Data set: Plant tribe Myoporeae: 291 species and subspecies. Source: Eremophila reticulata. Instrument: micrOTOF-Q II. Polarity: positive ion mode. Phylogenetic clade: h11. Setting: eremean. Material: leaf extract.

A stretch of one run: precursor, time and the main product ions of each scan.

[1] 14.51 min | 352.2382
69.0699 (168)
81.0700 (93)
83.0862 (42)
91.0570 (89)
93.0705 (35)
95.0863 (61)
97.1071 (36)
105.0694 (75)
109.1010 (56)
117.0701 (104)
129.0712 (75)
131.0854 (114)
133.1015 (38)
135.0472 (90)
143.0853 (68)
145.1022 (43)
147.1182 (31)
149.0599 (224)
150.0656 (40)
159.1200 (57)
161.0593 (97)
163.0762 (45)
173.0589 (40)
173.1290 (40)
187.0776 (123)
189.0908 (36)
201.0921 (94)
215.1119 (78)
219.1411 (30)
231.1411 (30)
261.1879 (43)
271.2012 (31)
299.2011 (999)
300.2034 (245)
301.2161 (40)
317.2008 (40)

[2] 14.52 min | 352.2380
69.0707 (147)
81.0693 (47)
91.0548 (61)
95.0859 (72)
105.0711 (45)
107.0867 (45)
109.1024 (50)
117.0704 (65)
123.1195 (38)
129.0685 (49)
131.0865 (38)
133.1088 (28)
135.0466 (57)
143.0868 (48)
149.0604 (142)
157.0999 (38)
159.1186 (27)
161.0622 (72)
161.1324 (31)
173.1400 (30)
177.0909 (33)
185.1326 (26)
187.0795 (86)
189.0876 (67)
201.0917 (44)
201.1304 (25)
205.0799 (33)
205.1174 (33)
215.1076 (55)
215.1476 (34)
229.1232 (29)
231.1445 (41)
243.1402 (82)
261.1823 (35)
299.1994 (999)
300.2073 (190)

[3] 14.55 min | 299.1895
69.0699 (999)
70.0739 (108)
79.0533 (88)
81.0691 (220)
91.0545 (322)
93.0695 (154)
95.0867 (229)
105.0373 (101)
105.0693 (239)
107.0863 (155)
109.1017 (162)
115.0552 (92)
117.0688 (248)
119.0831 (144)
121.1013 (83)
128.0606 (135)
129.0682 (340)
131.0508 (435)
131.0825 (220)
133.0975 (105)
135.0450 (355)
143.0868 (284)
144.0891 (99)
145.0665 (217)
145.1013 (96)
149.0609 (180)
157.1032 (96)
159.0801 (90)
160.0867 (171)
171.0790 (123)
171.1158 (102)
173.0916 (98)
187.0780 (208)
189.0914 (513)
201.0892 (183)
215.1057 (117)

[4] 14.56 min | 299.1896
69.0701 (999)
79.0545 (69)
81.0701 (135)
83.0843 (81)
91.0554 (133)
95.0850 (133)
105.0339 (79)
105.0693 (157)
107.0847 (66)
117.0701 (145)
119.0884 (62)
129.0689 (326)
131.0506 (303)
131.0824 (97)
132.0538 (61)
133.0653 (61)
133.0990 (83)
135.0449 (220)
143.0857 (202)
145.0679 (96)
145.1008 (115)
149.0586 (83)
155.0883 (68)
157.0674 (70)
157.1023 (109)
159.0802 (99)
160.0884 (119)
161.0885 (62)
171.0818 (82)
172.0867 (71)
173.0954 (59)
187.0772 (123)
189.0911 (425)
201.0923 (132)
215.1130 (64)
243.1348 (92)

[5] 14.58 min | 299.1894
67.0531 (74)
69.0700 (999)
79.0538 (70)
81.0694 (181)
91.0546 (176)
93.0709 (76)
95.0864 (117)
105.0339 (75)
105.0694 (115)
109.0997 (80)
117.0686 (125)
119.0472 (86)
119.0870 (115)
128.0642 (76)
129.0700 (304)
131.0480 (366)
131.0849 (113)
132.0528 (77)
135.0444 (237)
141.0695 (62)
143.0853 (199)
144.0909 (73)
145.0677 (78)
145.1008 (63)
149.0603 (67)
157.1001 (96)
159.0800 (117)
160.0902 (180)
169.0965 (84)
171.0798 (66)
171.1097 (60)
172.0885 (86)
187.0770 (167)
189.0915 (499)
201.0918 (192)
215.1073 (74)

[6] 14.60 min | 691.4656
217.1926 (28)
227.1814 (29)
229.2919 (37)
233.1608 (33)
247.1771 (31)
253.1913 (32)
257.2191 (45)
271.2056 (60)
275.2318 (39)
285.2246 (104)
289.2187 (119)
299.2060 (106)
300.2057 (54)
303.2349 (118)
317.2108 (110)
318.2337 (56)
319.2203 (44)
319.3886 (32)
337.1803 (30)
339.1941 (298)
340.1889 (41)
357.2034 (999)
357.3634 (44)
358.2043 (249)
359.2200 (34)
375.2191 (164)
376.2786 (30)
601.4045 (38)
619.4357 (381)
620.4299 (230)
621.4408 (50)
621.5437 (45)
637.4495 (208)
638.4611 (153)
639.4326 (42)
655.5529 (31)

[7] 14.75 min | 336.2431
69.0703 (265)
79.0547 (218)
81.0709 (205)
83.0827 (118)
91.0602 (167)
95.0876 (168)
105.0713 (999)
106.0746 (115)
107.0854 (334)
109.0998 (263)
119.0858 (292)
121.1013 (150)
123.0832 (101)
129.0700 (115)
131.0841 (331)
133.1011 (237)
135.0793 (145)
143.0862 (123)
145.1040 (466)
147.1177 (381)
151.0734 (232)
159.1190 (253)
161.1353 (138)
165.1279 (101)
171.1158 (197)
185.1317 (179)
187.1522 (175)
193.1581 (162)
199.1479 (160)
213.1687 (109)
225.1792 (101)
243.2147 (205)
255.2102 (130)
256.2122 (113)
271.2260 (116)
272.2043 (120)

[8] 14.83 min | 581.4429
69.0710 (35)
95.0898 (40)
97.1123 (30)
109.1016 (49)
119.0852 (34)
121.1021 (58)
123.1135 (29)
135.1131 (40)
145.1006 (57)
147.0768 (26)
147.1202 (66)
153.1631 (30)
159.1166 (27)
161.1276 (94)
163.1073 (45)
163.1495 (29)
166.1312 (31)
187.1541 (35)
189.1264 (39)
189.1641 (33)
191.1457 (45)
191.1953 (28)
199.1554 (64)
203.1521 (50)
205.1546 (47)
213.1587 (38)
215.1787 (82)
217.1555 (72)
243.2294 (51)
255.2146 (223)
256.2136 (95)
273.2220 (295)
274.2249 (168)
291.2322 (999)
292.2355 (169)
293.2375 (50)

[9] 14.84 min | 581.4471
69.0696 (38)
83.0523 (41)
95.0879 (38)
105.0689 (46)
107.0500 (51)
109.1059 (39)
133.0984 (54)
135.1155 (41)
145.1009 (81)
147.0891 (36)
147.1144 (72)
149.1318 (41)
159.1144 (63)
161.0935 (51)
161.1338 (42)
163.1140 (35)
177.1255 (75)
179.1467 (35)
185.1308 (58)
189.1292 (38)
189.1590 (55)
190.1640 (34)
191.1415 (57)
199.1487 (65)
203.1514 (45)
205.1643 (54)
213.1629 (47)
215.1814 (73)
217.1564 (60)
255.2125 (244)
256.2115 (89)
261.2242 (50)
273.2213 (541)
274.2268 (109)
291.2331 (999)
292.2343 (222)

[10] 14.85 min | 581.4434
69.0696 (30)
81.0689 (42)
95.0844 (44)
107.0482 (64)
109.1024 (56)
123.1170 (33)
133.1053 (30)
135.1137 (32)
145.1017 (56)
147.1126 (47)
149.1307 (37)
159.1133 (61)
161.0951 (32)
161.1318 (51)
163.1139 (45)
163.1448 (30)
173.1341 (36)
175.1460 (32)
177.1249 (35)
189.1246 (38)
189.1574 (44)
191.1445 (69)
199.1456 (41)
203.1701 (32)
205.1575 (74)
213.1649 (34)
215.1755 (55)
217.1589 (76)
245.2257 (35)
255.2108 (226)
256.2147 (79)
261.2131 (33)
273.2204 (409)
274.2255 (80)
291.2321 (999)
292.2377 (194)

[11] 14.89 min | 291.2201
67.0542 (344)
69.0698 (999)
79.0563 (288)
81.0700 (792)
91.0542 (299)
93.0701 (451)
95.0848 (857)
97.0631 (235)
105.0706 (580)
107.0489 (659)
107.0853 (549)
109.1020 (807)
117.0701 (278)
119.0848 (619)
121.0638 (257)
121.1007 (480)
123.1147 (156)
131.0872 (526)
133.1022 (690)
134.1054 (180)
135.1169 (252)
143.0852 (361)
145.1006 (733)
147.0827 (280)
147.1152 (699)
149.0975 (258)
149.1295 (254)
157.1023 (231)
159.1172 (578)
161.0985 (189)
161.1303 (161)
163.1474 (166)
171.1171 (180)
173.1411 (205)
187.1485 (185)
199.1514 (168)

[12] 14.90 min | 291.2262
67.0543 (238)
69.0699 (999)
79.0550 (301)
81.0694 (580)
83.0861 (130)
91.0545 (468)
93.0704 (481)
95.0496 (163)
95.0861 (520)
97.0983 (134)
105.0695 (712)
107.0496 (377)
107.0873 (519)
109.0634 (150)
109.1019 (335)
117.0686 (201)
119.0866 (497)
121.0646 (144)
121.1022 (399)
123.1162 (187)
131.0863 (380)
133.0629 (163)
133.1032 (409)
135.1173 (146)
143.0867 (301)
145.1010 (496)
147.0822 (188)
147.1183 (472)
149.0936 (188)
149.1319 (174)
157.0997 (193)
159.1180 (433)
161.1297 (218)
171.1168 (169)
173.1349 (178)
199.1504 (198)

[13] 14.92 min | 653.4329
109.1002 (88)
117.0716 (62)
127.1069 (57)
131.0883 (253)
145.1059 (119)
159.1220 (57)
173.1351 (64)
199.1459 (155)
201.1565 (92)
253.1829 (62)
253.2125 (57)
255.2145 (256)
256.2120 (108)
271.2106 (119)
272.2122 (89)
273.2216 (602)
274.2231 (136)
283.2184 (58)
289.2163 (104)
299.2067 (213)
300.2067 (107)
301.2188 (414)
302.2225 (108)
317.2072 (298)
319.2256 (150)
321.2378 (59)
324.2263 (58)
335.2231 (59)
581.4058 (68)
589.4211 (76)
617.4119 (158)
618.4119 (91)
635.4261 (999)
636.4363 (578)
637.4307 (146)
638.4158 (62)

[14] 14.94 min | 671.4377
109.1020 (50)
131.0834 (92)
143.0855 (91)
145.1012 (129)
157.0971 (47)
171.1087 (63)
175.1488 (48)
187.1550 (77)
189.0914 (65)
253.2068 (62)
255.2107 (302)
256.2162 (53)
271.1971 (101)
273.2223 (380)
274.2303 (97)
283.2103 (70)
289.2155 (68)
299.1983 (353)
300.2126 (60)
301.2168 (401)
302.2211 (71)
303.2267 (53)
317.2082 (176)
319.2201 (291)
319.2913 (87)
335.2204 (58)
388.7585 (49)
589.4112 (51)
599.4515 (56)
617.4531 (53)
618.4254 (66)
619.4263 (50)
635.4358 (999)
636.4316 (383)
636.6616 (51)
637.4280 (168)

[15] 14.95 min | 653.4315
109.1020 (54)
123.1214 (42)
127.1120 (92)
131.0877 (152)
143.0864 (35)
145.1019 (148)
157.1013 (40)
159.1164 (48)
171.1178 (70)
185.1320 (101)
199.1514 (89)
205.1217 (34)
253.1958 (59)
255.2157 (284)
256.2121 (77)
271.2056 (89)
273.2198 (616)
274.2261 (117)
289.2176 (116)
299.2001 (276)
300.2014 (71)
301.2186 (223)
302.2177 (102)
317.2190 (135)
318.2163 (57)
319.2252 (76)
320.2287 (37)
335.2230 (38)
590.4218 (50)
617.4288 (80)
618.4344 (65)
635.4315 (999)
635.6500 (40)
636.4370 (401)
636.6000 (54)
637.4389 (89)

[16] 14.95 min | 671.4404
127.1129 (38)
131.0853 (87)
143.0791 (39)
145.0994 (80)
171.1186 (47)
173.1311 (79)
185.1290 (54)
187.0882 (60)
187.1334 (52)
199.1464 (50)
209.0743 (44)
253.1987 (38)
255.2113 (216)
256.2223 (47)
271.2038 (106)
272.2071 (52)
273.2205 (474)
274.2272 (115)
289.2203 (38)
298.2043 (71)
299.2001 (209)
300.2083 (63)
301.2174 (376)
302.2184 (47)
317.2057 (109)
319.2296 (205)
320.2325 (46)
589.4216 (58)
590.4256 (69)
599.3960 (50)
617.4172 (116)
617.5233 (45)
635.4310 (999)
636.4329 (496)
637.4307 (83)
653.4273 (65)

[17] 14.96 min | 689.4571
131.0932 (59)
145.1031 (51)
159.1189 (36)
185.1357 (47)
241.0990 (44)
255.2150 (181)
256.2370 (37)
273.2234 (394)
274.2226 (123)
289.2192 (48)
299.2014 (170)
300.1967 (95)
301.2115 (230)
302.2211 (200)
303.2205 (49)
317.2167 (97)
318.2101 (126)
319.2287 (158)
335.2142 (78)
590.4277 (37)
598.3716 (38)
599.4028 (53)
617.4154 (144)
618.4340 (43)
619.4788 (50)
635.4315 (999)
635.6010 (116)
636.4431 (583)
636.6839 (37)
637.3904 (42)
637.4526 (91)

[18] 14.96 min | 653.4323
109.1014 (45)
127.1133 (62)
131.0852 (100)
143.0853 (46)
145.1018 (115)
146.1021 (40)
159.1157 (41)
171.1206 (47)
173.1346 (52)
187.1474 (39)
199.1518 (88)
243.2062 (27)
253.2059 (54)
255.2080 (220)
256.2175 (70)
261.2189 (33)
271.2034 (119)
273.2236 (411)
274.2264 (60)
289.2129 (60)
299.2010 (195)
300.2007 (32)
301.2166 (248)
302.2174 (45)
303.2226 (29)
317.2123 (116)
318.2361 (29)
319.2208 (92)
320.2300 (35)
589.4312 (42)
617.4165 (93)
617.5234 (33)
618.4326 (52)
635.4315 (999)
636.4352 (378)
637.4532 (97)

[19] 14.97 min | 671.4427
95.1094 (41)
109.1035 (42)
111.1173 (41)
127.1143 (67)
131.0889 (113)
143.0875 (43)
145.1024 (86)
157.1061 (51)
157.1243 (70)
171.1135 (51)
173.1517 (44)
187.1456 (42)
243.2135 (48)
253.2057 (53)
255.2085 (185)
256.2108 (53)
271.2119 (74)
273.2201 (524)
274.2257 (64)
289.2451 (72)
290.2172 (42)
299.2001 (244)
300.2062 (67)
301.2168 (312)
302.2255 (73)
317.2173 (109)
319.2230 (119)
320.2232 (55)
335.2265 (41)
589.4423 (61)
617.4219 (146)
618.4158 (66)
635.4320 (999)
635.6335 (57)
636.4342 (582)
637.4400 (159)

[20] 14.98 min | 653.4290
95.0870 (37)
109.1046 (36)
125.1316 (32)
127.1134 (32)
131.0871 (99)
143.0897 (52)
145.1006 (160)
157.0974 (43)
159.1183 (46)
171.1191 (37)
173.1353 (35)
185.1309 (32)
187.1486 (54)
199.1506 (86)
253.1924 (34)
255.2099 (208)
256.2206 (53)
271.2039 (115)
273.2231 (445)
274.2254 (79)
289.2219 (72)
299.2017 (109)
300.2025 (83)
301.2180 (287)
302.2209 (55)
317.2141 (121)
318.2240 (32)
319.2285 (76)
320.2346 (48)
335.2155 (41)
589.4287 (53)
617.4214 (69)
635.4293 (999)
636.4340 (473)
637.4380 (130)
638.4344 (31)

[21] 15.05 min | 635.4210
107.0845 (84)
109.0613 (36)
109.1016 (46)
132.0852 (42)
133.0990 (37)
149.0938 (54)
155.0907 (39)
171.1165 (39)
173.1317 (45)
193.1223 (38)
193.1574 (42)
255.2083 (55)
271.2057 (47)
273.2244 (110)
299.1969 (44)
301.2148 (107)
301.2933 (56)
317.2069 (59)
319.2426 (66)
635.4277 (999)

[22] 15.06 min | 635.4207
79.0551 (38)
95.0946 (49)
107.0828 (52)
111.1231 (37)
117.0793 (55)
131.0851 (79)
137.1321 (54)
143.0834 (57)
161.0895 (59)
189.1290 (47)
189.1601 (39)
197.1418 (37)
199.1408 (65)
200.1526 (52)
231.1405 (44)
243.2242 (75)
255.1825 (62)
255.2163 (66)
256.2666 (40)
271.2130 (97)
273.2218 (74)
274.2222 (48)
290.2029 (35)
297.1693 (42)
299.1983 (91)
300.2010 (65)
301.2185 (200)
304.2299 (42)
315.1888 (46)
317.2180 (60)
319.2261 (90)
527.7131 (40)
617.4106 (59)
635.4256 (999)

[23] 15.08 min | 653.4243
109.1006 (105)
123.1158 (101)
127.1119 (70)
131.0843 (122)
143.0869 (79)
145.1054 (88)
149.0936 (74)
173.1345 (118)
189.0916 (90)
243.1450 (73)
243.2103 (129)
245.2214 (88)
253.1968 (162)
254.1978 (68)
255.2115 (317)
256.2129 (119)
271.2060 (511)
272.2039 (97)
273.2217 (627)
274.2222 (93)
283.2078 (77)
289.2179 (744)
290.2236 (125)
299.2024 (347)
300.2045 (82)
301.2146 (917)
302.2228 (175)
317.2109 (999)
318.2120 (242)
319.2277 (361)
320.2413 (77)
335.2238 (275)
336.2223 (114)
633.4163 (90)
635.4297 (160)
636.4476 (81)

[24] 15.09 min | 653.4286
99.0818 (81)
105.0726 (81)
109.1020 (79)
127.1114 (88)
143.0850 (85)
145.1030 (90)
149.0955 (104)
173.1297 (87)
175.0779 (79)
185.1325 (95)
199.1476 (82)
243.2088 (100)
253.1953 (231)
255.2117 (301)
256.2168 (81)
261.2207 (80)
271.2078 (473)
272.2078 (130)
273.2220 (437)
274.2253 (137)
283.2011 (86)
289.2186 (685)
290.2171 (121)
299.2002 (419)
301.2180 (693)
302.2183 (111)
317.2118 (999)
318.2170 (272)
319.2244 (399)
320.2322 (119)
335.2242 (253)
336.2282 (92)
633.4212 (84)
634.4480 (93)
635.4321 (176)
636.4257 (95)

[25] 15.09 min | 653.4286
95.0840 (81)
109.1016 (108)
119.0873 (81)
127.1117 (127)
131.0892 (148)
143.0811 (66)
145.0993 (97)
159.1157 (67)
161.0991 (67)
163.1512 (72)
185.1345 (97)
189.0907 (105)
243.2090 (85)
253.1924 (170)
255.2083 (288)
271.2070 (528)
272.2120 (174)
273.2228 (605)
274.2265 (152)
283.2163 (82)
289.2151 (899)
290.2193 (155)
299.2010 (371)
301.2170 (828)
302.2214 (188)
315.1957 (76)
317.2119 (999)
318.2154 (289)
319.2284 (459)
320.2456 (72)
335.2232 (390)
336.2266 (122)
633.4086 (156)
634.4224 (79)
635.4277 (160)
636.4366 (72)

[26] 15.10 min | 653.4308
95.0834 (88)
105.0690 (83)
109.1006 (173)
131.0843 (176)
133.1046 (74)
145.1057 (78)
173.1300 (81)
175.0728 (79)
185.1339 (131)
189.0940 (82)
189.1646 (96)
243.2125 (153)
245.2291 (110)
253.1974 (195)
255.2133 (206)
261.2179 (120)
271.2082 (479)
273.2220 (649)
274.2254 (120)
283.2030 (79)
289.2165 (714)
290.2184 (159)
299.2004 (394)
300.2081 (125)
301.2170 (671)
302.2226 (193)
315.1917 (80)
317.2111 (999)
318.2134 (209)
319.2253 (460)
320.2305 (77)
335.2249 (307)
336.2228 (103)
633.4141 (125)
634.4167 (108)
635.4221 (155)

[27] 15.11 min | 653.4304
109.1021 (117)
131.0844 (200)
143.0901 (93)
145.1014 (97)
149.1341 (87)
171.1143 (89)
173.1320 (110)
185.1276 (89)
189.0904 (96)
199.1456 (116)
243.2107 (107)
245.2283 (148)
253.1932 (221)
255.2114 (267)
256.2132 (92)
261.2210 (112)
271.2069 (670)
272.2111 (174)
273.2212 (564)
274.2305 (151)
289.2179 (808)
290.2243 (187)
299.2019 (461)
301.2139 (939)
302.2206 (204)
315.1988 (120)
317.2110 (999)
318.2143 (170)
319.2252 (515)
320.2254 (104)
335.2249 (377)
633.4116 (136)
634.4212 (135)
635.4297 (234)
636.4269 (110)
653.4401 (448)

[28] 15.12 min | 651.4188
109.1019 (215)
123.1182 (87)
127.1110 (132)
131.0847 (119)
133.1005 (86)
143.0854 (89)
145.1007 (116)
185.1346 (98)
197.1329 (90)
199.1465 (126)
243.2120 (135)
245.1503 (87)
245.2237 (119)
253.1927 (267)
255.2088 (295)
271.2061 (460)
272.2367 (99)
273.2225 (681)
274.2286 (94)
287.1988 (90)
289.2182 (583)
290.2319 (95)
299.2017 (489)
300.2083 (147)
301.2183 (844)
302.2252 (130)
315.1955 (144)
317.2110 (999)
318.2191 (194)
319.2253 (299)
320.2369 (99)
335.2224 (415)
336.2354 (91)
633.4142 (467)
634.4235 (236)
635.4342 (292)

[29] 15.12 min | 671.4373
139.1098 (138)
144.0949 (153)
145.1004 (253)
173.1331 (164)
185.1383 (158)
187.1455 (251)
197.1278 (191)
231.1896 (144)
253.1982 (269)
255.2127 (422)
271.2042 (366)
272.1974 (240)
273.2176 (844)
274.2201 (340)
281.1996 (171)
283.1873 (158)
289.2125 (320)
289.2604 (147)
299.1987 (364)
300.1990 (349)
301.2146 (999)
302.2186 (402)
303.2285 (195)
317.2111 (966)
318.2223 (431)
319.2283 (262)
320.2324 (227)
335.2221 (606)
336.2244 (138)
634.4178 (324)
635.4328 (353)
635.5234 (147)
651.4052 (144)
652.4260 (171)
653.4535 (551)
654.4525 (426)

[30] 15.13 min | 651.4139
69.0681 (105)
105.0684 (94)
109.1016 (198)
123.1148 (82)
127.1126 (145)
131.0847 (125)
135.1223 (85)
145.1021 (113)
199.1589 (105)
217.1499 (111)
243.2144 (164)
244.2298 (89)
245.2248 (117)
253.2009 (264)
255.2097 (434)
261.2219 (85)
271.2067 (465)
273.2225 (598)
283.2077 (89)
287.2025 (130)
289.2174 (631)
297.1828 (85)
299.2034 (295)
301.2161 (755)
302.2139 (143)
315.1979 (152)
317.2115 (999)
318.2320 (121)
319.2270 (325)
320.2290 (83)
335.2191 (301)
615.4066 (91)
633.4156 (484)
634.4070 (170)
635.4186 (193)
651.4199 (178)

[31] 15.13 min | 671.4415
81.0695 (167)
111.1151 (169)
123.1123 (128)
127.1072 (167)
131.0858 (152)
149.0956 (144)
157.0963 (122)
185.1335 (122)
243.2101 (186)
253.1924 (240)
255.2286 (270)
269.1976 (127)
271.2048 (375)
271.2551 (145)
273.2156 (669)
274.2224 (135)
281.2051 (147)
283.2121 (122)
289.2190 (232)
290.2225 (152)
299.2014 (450)
300.2040 (147)
301.2151 (999)
302.2148 (233)
315.1897 (135)
317.2095 (894)
318.2267 (134)
319.2301 (352)
320.2355 (152)
335.2204 (215)
633.4891 (167)
635.4132 (286)
651.4365 (149)
652.4194 (144)
653.4363 (665)
654.4529 (174)

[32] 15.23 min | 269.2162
67.0516 (60)
79.0515 (40)
81.1017 (53)
91.0578 (53)
95.0856 (39)
98.9842 (999)
100.9848 (34)
105.0687 (66)
109.1026 (42)
119.0881 (66)
121.0999 (46)
123.1113 (80)
129.0703 (45)
131.0864 (62)
143.0859 (103)
147.1112 (37)
155.0442 (37)
157.1013 (163)
158.1037 (41)
159.1132 (101)
171.1152 (76)
185.1320 (168)
199.1468 (116)
269.2198 (76)

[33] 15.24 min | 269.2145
80.9688 (69)
81.0696 (101)
98.9842 (999)
100.9886 (85)
105.0728 (159)
129.0690 (74)
131.0842 (186)
135.1495 (55)
143.0872 (228)
145.0987 (116)
157.1005 (186)
159.1122 (72)
161.1293 (72)
171.1171 (73)
173.1279 (68)
185.1363 (223)
199.1470 (152)

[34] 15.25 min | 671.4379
109.1007 (81)
111.1148 (84)
123.1221 (74)
127.1092 (99)
131.0871 (102)
159.1164 (79)
175.1509 (52)
187.0755 (78)
189.0932 (91)
199.1467 (68)
213.1855 (60)
217.1589 (61)
243.2135 (127)
253.1983 (108)
255.2102 (182)
259.2039 (65)
261.2183 (121)
271.2035 (427)
272.2141 (122)
273.2200 (380)
274.2234 (94)
289.2169 (572)
290.2205 (61)
299.2072 (220)
300.2157 (76)
301.2175 (745)
302.2223 (163)
315.1924 (59)
317.2097 (999)
318.2112 (268)
319.2330 (291)
320.2282 (123)
335.2206 (450)
336.2247 (71)
653.4213 (56)
671.4377 (55)

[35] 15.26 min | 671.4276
109.1007 (69)
119.0827 (57)
123.1178 (75)
127.1097 (134)
131.0846 (92)
145.0959 (77)
173.1320 (59)
185.1298 (54)
189.0938 (95)
191.1386 (80)
199.1475 (80)
217.1804 (60)
243.2076 (65)
253.1976 (122)
254.2013 (95)
255.2136 (178)
261.2212 (107)
271.2034 (524)
272.2088 (147)
273.2178 (477)
274.2259 (89)
283.2069 (75)
287.1990 (67)
289.2205 (507)
290.2133 (83)
299.2006 (277)
300.2055 (69)
301.2135 (537)
302.2214 (156)
317.2123 (999)
318.2203 (262)
319.2319 (379)
320.2274 (122)
335.2223 (396)
336.2192 (94)
353.2320 (138)

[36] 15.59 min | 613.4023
71.1027 (78)
105.0837 (84)
133.0691 (69)
149.0589 (358)
150.0577 (71)
163.0780 (108)
173.1315 (118)
177.0944 (80)
179.1049 (85)
191.1101 (140)
201.1636 (155)
211.1540 (156)
219.1401 (207)
229.1614 (195)
230.1713 (73)
233.1508 (95)
234.1517 (102)
247.1704 (246)
248.1750 (102)
257.1571 (209)
257.2314 (405)
258.2372 (77)
275.1633 (573)
275.2294 (372)
276.1584 (95)
276.2318 (167)
285.2241 (402)
285.2969 (72)
286.2224 (116)
293.1688 (127)
303.2335 (999)
304.2380 (300)
304.3058 (159)
305.2490 (73)
321.2380 (120)
559.3869 (86)

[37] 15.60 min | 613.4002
105.0703 (78)
127.1101 (92)
133.0955 (53)
145.1021 (53)
149.0588 (326)
150.0619 (82)
157.1091 (63)
159.1191 (65)
163.0746 (96)
177.0955 (77)
177.1694 (56)
187.1714 (54)
191.1182 (66)
193.1223 (54)
201.1626 (195)
205.1266 (54)
207.1407 (65)
211.1488 (119)
219.1330 (160)
229.1582 (157)
233.1515 (112)
247.1682 (183)
248.1781 (54)
257.1520 (67)
257.2263 (625)
258.2314 (127)
275.1655 (374)
275.2457 (300)
276.1700 (77)
285.2209 (479)
286.2157 (129)
293.1733 (246)
303.2313 (999)
304.2391 (214)
321.2465 (57)
539.3060 (54)

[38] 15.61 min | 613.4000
109.0985 (90)
111.1162 (72)
127.1092 (133)
145.0994 (64)
149.0590 (375)
161.1326 (50)
163.0739 (119)
175.1522 (50)
177.0909 (122)
187.1469 (51)
191.1093 (73)
193.1230 (100)
201.1702 (129)
205.1207 (91)
205.1586 (51)
211.1510 (124)
219.1392 (207)
229.1589 (271)
230.1617 (92)
233.1547 (72)
247.1738 (390)
248.1740 (109)
257.1516 (78)
257.2256 (342)
258.2328 (81)
275.1670 (620)
275.2398 (406)
276.2367 (63)
285.2214 (469)
286.2289 (156)
293.1728 (262)
303.2314 (999)
304.2377 (191)
305.2400 (103)
321.2451 (131)
322.2360 (45)

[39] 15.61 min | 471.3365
95.0844 (254)
119.0833 (254)
175.1508 (456)
177.1643 (616)
189.1680 (440)
216.2319 (300)
217.1621 (347)
235.1691 (999)
254.0592 (264)
425.3579 (538)
426.3275 (456)
435.3204 (378)
453.3226 (357)

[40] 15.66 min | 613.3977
111.1147 (114)
123.1161 (57)
127.1122 (48)
145.1032 (104)
149.0582 (430)
150.0625 (46)
163.0741 (120)
177.0911 (60)
179.1075 (90)
191.1036 (148)
193.1221 (81)
199.1451 (58)
201.1219 (61)
201.1644 (171)
202.1626 (67)
205.1334 (75)
219.1401 (137)
229.1573 (183)
233.1596 (94)
247.1694 (363)
248.1741 (114)
255.2074 (51)
257.1513 (109)
257.2301 (478)
258.2308 (169)
275.1640 (573)
275.2366 (424)
276.1660 (240)
276.2351 (105)
285.2227 (378)
286.2271 (61)
293.1752 (228)
294.1852 (88)
303.2346 (999)
304.2346 (269)
321.2458 (142)
